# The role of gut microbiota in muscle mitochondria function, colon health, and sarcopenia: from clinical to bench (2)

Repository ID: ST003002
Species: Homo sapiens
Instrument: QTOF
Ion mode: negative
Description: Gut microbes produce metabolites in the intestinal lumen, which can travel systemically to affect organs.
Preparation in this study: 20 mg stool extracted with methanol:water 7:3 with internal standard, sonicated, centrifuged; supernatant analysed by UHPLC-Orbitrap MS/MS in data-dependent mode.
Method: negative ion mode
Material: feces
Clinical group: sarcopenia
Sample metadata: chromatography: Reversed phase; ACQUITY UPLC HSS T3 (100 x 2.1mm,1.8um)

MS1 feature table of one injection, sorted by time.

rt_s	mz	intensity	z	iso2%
473	270.974	3.2e2	-	-
474	241.793	7.1e2	-	-
474	255.197	3.6e2	-	-
474	218.876	9.9e2	-	-
474	197.930	3.1e2	-	-
475	315.253	4.6e2	-	-
475	98.956	4.0e2	-	-
475	284.931	3.0e2	-	-
475	194.955	2.9e2	-	-
475	634.888	3.8e2	-	-
476	230.184	6.5e2	-	-
477	408.251	4.1e2	-	-
477	197.962	2.7e2	-	-
477	101.002	4.0e2	-	-
477	102.924	3.6e2	-	-
477	279.766	2.6e2	-	-
478	247.892	4.8e2	-	-
478	277.769	3.6e2	-	-
479	496.219	5.8e2	-	-
479	536.229	4.2e2	-	-
479	520.263	4.0e2	-	-
480	877.528	9.4e2	-	-
480	558.209	2.7e2	-	-
481	450.261	8.2e2	-	-
481	768.861	3.3e2	-	-
483	222.830	2.7e2	-	-
483	199.902	7.3e2	-	-
484	260.946	3.4e2	-	-
484	218.006	2.9e2	-	-
484	60.988	2.9e2	-	-
484	301.129	2.9e2	-	-
484	173.013	2.7e2	-	-
485	279.767	3.3e2	-	-
485	191.858	3.1e2	-	-
485	201.904	3.8e2	-	-
485	193.816	2.9e2	-	-
485	204.971	2.9e2	-	-
486	216.853	2.9e2	-	-
486	255.196	2.5e2	-	-
487	243.790	5.3e2	-	-
487	211.000	3.0e2	-	-
487	427.261	7.6e2	-	-
487	499.307	2.6e2	-	-
488	277.770	3.7e2	-	-
488	189.861	3.3e2	-	-
488	476.276	6.0e2	-	-
488	770.860	3.0e2	-	-
488	222.829	2.8e2	-	-
489	496.219	5.0e2	-	-
489	536.228	4.5e2	-	-
489	240.924	4.0e2	-	-
489	520.263	4.0e2	-	-
490	98.956	3.1e2	-	-
490	159.939	2.8e2	-	-
491	137.892	2.9e2	-	-
491	260.946	2.9e2	-	-
492	143.991	4.0e2	-	-
492	284.930	3.6e2	-	-
493	173.012	3.6e2	-	-
493	257.212	3.4e2	-	-
494	201.905	4.0e2	-	-
494	183.175	5.3e2	-	-
494	119.947	4.1e2	-	-
495	313.237	4.8e2	-	-
495	60.988	3.2e2	-	-
495	216.854	3.2e2	-	-
495	279.767	3.1e2	-	-
497	159.939	3.7e2	-	-
497	650.865	3.6e2	-	-
497	449.243	7.4e2	-	-
497	473.286	7.3e2	-	-
497	531.201	3.5e2	-	-
497	573.194	3.4e2	-	-
498	552.125	4.0e2	-	-
498	422.266	9.1e2	-	-
499	434.266	5.2e2	-	-
500	573.326	7.7e2	-	-
500	549.281	9.0e2	-	-
500	576.253	6.2e2	1	-
500	425.245	5.6e2	-	-
500	452.264	5.5e2	-	-
500	556.284	3.0e2	-	-
500	598.180	2.4e2	-	-
501	518.338	8.3e2	-	-
501	534.267	7.6e2	-	-
501	535.307	5.4e2	-	-
501	351.230	4.8e2	-	-
501	535.266	4.5e2	-	-
501	599.174	4.3e2	-	-
501	950.647	3.8e2	-	-
501	534.303	8.8e2	-	-
501	498.324	6.9e2	-	-
501	378.248	6.4e2	-	-
501	519.342	5.2e2	-	-
502	597.177	4.7e2	-	-
502	284.930	2.8e2	-	-
502	494.294	7.5e2	1	38
503	204.970	3.2e2	-	-
503	578.344	4.1e2	-	-
503	581.318	3.7e2	-	-
